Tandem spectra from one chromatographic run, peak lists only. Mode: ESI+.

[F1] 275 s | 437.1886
110.0450 (5);
129.0823 (4);
130.9799 (4);
375.1890 (4);
397.1740 (71);
398.1775 (22);
415.1836 (19);
416.1865 (5);
437.1879 (100)

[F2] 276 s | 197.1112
70.0354 (46);
72.0517 (27);
95.0237 (22);
98.0338 (61);
98.9495 (32);
116.9626 (13);
121.0052 (27);
124.0889 (37);
132.9368 (9);
134.9740 (7);
153.0426 (8);
154.0529 (100);
169.1135 (25);
197.1112 (31)

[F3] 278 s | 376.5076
130.9800 (12);
148.9899 (7);
154.9959 (5);
167.0037 (4);
211.0629 (22);
302.1237 (6);
318.2371 (4);
319.1288 (17);
343.1638 (42);
344.1660 (4);
358.1874 (100);
359.1924 (21);
360.1867 (10)

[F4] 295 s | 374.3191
98.9514 (7);
110.0464 (4);
112.9675 (4);
129.0805 (7);
130.9799 (19);
143.0616 (4);
148.9921 (25);
166.0409 (6);
167.0015 (5);
223.0364 (6);
255.2193 (100);
256.2211 (18);
318.2318 (5);
351.9550 (5)

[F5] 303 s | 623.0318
289.9325 (9);
331.9445 (14);
351.9522 (10);
393.9640 (25);
413.9709 (18);
415.9673 (15);
455.9833 (23);
457.9792 (7);
475.9900 (26);
477.9855 (41);
540.0039 (100);
541.0061 (10);
558.0158 (34);
623.0322 (83)

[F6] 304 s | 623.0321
289.9324 (7);
331.9442 (12);
351.9517 (9);
393.9639 (25);
413.9708 (14);
415.9667 (13);
455.9832 (19);
457.9797 (6);
475.9904 (24);
477.9853 (38);
540.0037 (100);
541.0064 (10);
558.0154 (33);
623.0312 (85)

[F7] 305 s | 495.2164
105.0078 (46);
136.0599 (5);
148.9909 (8);
197.1114 (7);
211.0579 (7);
226.1402 (5);
345.1812 (8);
373.1716 (8);
374.1884 (7);
439.1489 (12);
440.1550 (10);
475.2039 (6);
493.2147 (7);
495.2151 (100)

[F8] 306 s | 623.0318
289.9315 (8);
331.9442 (14);
351.9517 (10);
393.9643 (26);
413.9705 (17);
415.9671 (15);
455.9842 (20);
457.9806 (6);
475.9902 (25);
477.9851 (39);
540.0037 (100);
541.0065 (9);
558.0150 (34);
623.0314 (76)

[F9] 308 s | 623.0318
289.9322 (8);
331.9445 (14);
351.9514 (9);
393.9640 (25);
413.9706 (16);
415.9665 (15);
455.9823 (22);
457.9788 (6);
475.9903 (26);
477.9852 (40);
540.0037 (100);
541.0068 (9);
558.0152 (33);
623.0312 (84)

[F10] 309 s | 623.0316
289.9315 (8);
331.9445 (14);
351.9514 (10);
393.9642 (26);
413.9708 (18);
415.9664 (16);
455.9829 (21);
457.9792 (7);
475.9893 (26);
477.9857 (40);
540.0040 (100);
541.0061 (9);
558.0148 (35);
623.0320 (80)

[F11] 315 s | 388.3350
88.0495 (5);
114.0677 (7);
132.0790 (56);
133.0822 (6);
150.0913 (6);
176.9899 (5);
283.2514 (100);
284.2547 (20)

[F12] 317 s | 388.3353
70.0364 (6);
88.0494 (15);
114.0687 (11);
115.0706 (5);
130.9820 (9);
132.0792 (63);
133.0817 (7);
223.0491 (7);
225.0271 (27);
283.2517 (100);
284.2561 (22);
285.2608 (5);
299.0494 (10);
388.3308 (10)

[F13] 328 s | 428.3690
109.0764 (5);
309.2680 (100);
310.2716 (26);
428.3683 (10)

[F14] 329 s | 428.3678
84.0526 (5);
309.2684 (100);
310.2715 (20);
311.2815 (6)

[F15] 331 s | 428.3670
309.2679 (100);
310.2704 (18);
311.2792 (6);
428.3661 (10)

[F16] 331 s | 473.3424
129.0792 (5);
251.0330 (11);
307.0994 (5);
363.1644 (9);
364.1668 (5);
473.3407 (100)

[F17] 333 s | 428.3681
83.0575 (6);
98.9553 (5);
309.2684 (100);
310.2712 (24);
311.2860 (7);
428.3672 (5)

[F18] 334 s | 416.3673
283.2505 (19);
297.2680 (100);
298.2708 (32);
416.3682 (7)

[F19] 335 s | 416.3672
119.0625 (4);
283.2519 (53);
284.2534 (16);
297.2680 (100);
298.2722 (22);
416.3681 (13)

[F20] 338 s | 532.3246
169.1151 (50);
263.1287 (53);
307.0969 (82);
311.2838 (100);
363.1622 (64)

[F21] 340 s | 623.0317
289.9328 (8);
331.9445 (14);
351.9519 (10);
393.9640 (24);
413.9717 (16);
415.9661 (14);
455.9832 (21);
457.9791 (7);
475.9900 (24);
477.9855 (38);
540.0039 (100);
541.0057 (10);
558.0157 (31);
623.0320 (79)

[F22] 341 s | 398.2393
283.2515 (7);
311.2866 (7);
398.2391 (100)

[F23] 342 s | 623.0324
289.9318 (8);
331.9441 (12);
351.9524 (9);
393.9637 (22);
413.9708 (16);
415.9669 (13);
455.9843 (20);
457.9799 (6);
475.9899 (23);
477.9859 (35);
540.0042 (100);
541.0060 (9);
558.0154 (32);
623.0320 (84)

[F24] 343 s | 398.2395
109.0769 (6);
372.2395 (5);
398.2390 (100)

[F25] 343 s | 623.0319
289.9314 (7);
331.9447 (13);
351.9521 (10);
393.9645 (28);
413.9713 (17);
415.9669 (15);
455.9831 (20);
457.9794 (7);
475.9908 (25);
477.9854 (39);
540.0043 (100);
541.0071 (10);
558.0146 (31);
623.0316 (80)

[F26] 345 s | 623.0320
289.9318 (9);
331.9449 (16);
351.9509 (12);
393.9637 (25);
413.9710 (18);
415.9671 (16);
455.9828 (24);
457.9784 (8);
475.9902 (25);
477.9859 (43);
540.0041 (100);
541.0059 (10);
558.0157 (35);
623.0314 (85)

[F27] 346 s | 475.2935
251.0332 (100);
252.0378 (16);
307.0988 (81);
308.1029 (17);
363.1640 (59);
364.1695 (15)

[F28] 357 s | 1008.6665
227.1597 (29);
324.2072 (25);
328.1787 (19);
342.2183 (20);
437.2985 (23);
441.2634 (26);
455.3075 (27);
550.3785 (17);
568.3982 (40);
667.4581 (22);
683.4224 (15);
685.4471 (100);
686.4529 (25);
1008.6627 (64)

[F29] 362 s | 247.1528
83.0349 (5);
98.0330 (7);
107.0346 (8);
120.0572 (13);
124.0643 (100);
125.0680 (6);
148.0676 (16);
154.0528 (10);
155.0543 (5);
165.0935 (9)

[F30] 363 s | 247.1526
70.0375 (6);
98.0342 (7);
107.0351 (5);
120.0559 (17);
124.0633 (100);
148.0669 (26);
154.0527 (16);
165.0952 (8);
245.1156 (4)

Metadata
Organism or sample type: Staphylococcus sp.
Mass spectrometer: impact HD
Setting: human skin isolate
Extract: SPE HLB, 100% MeOH elution
Medium: TSB
Material: culture extract of skin isolate
Study: Human Skin Microbiome Isolates
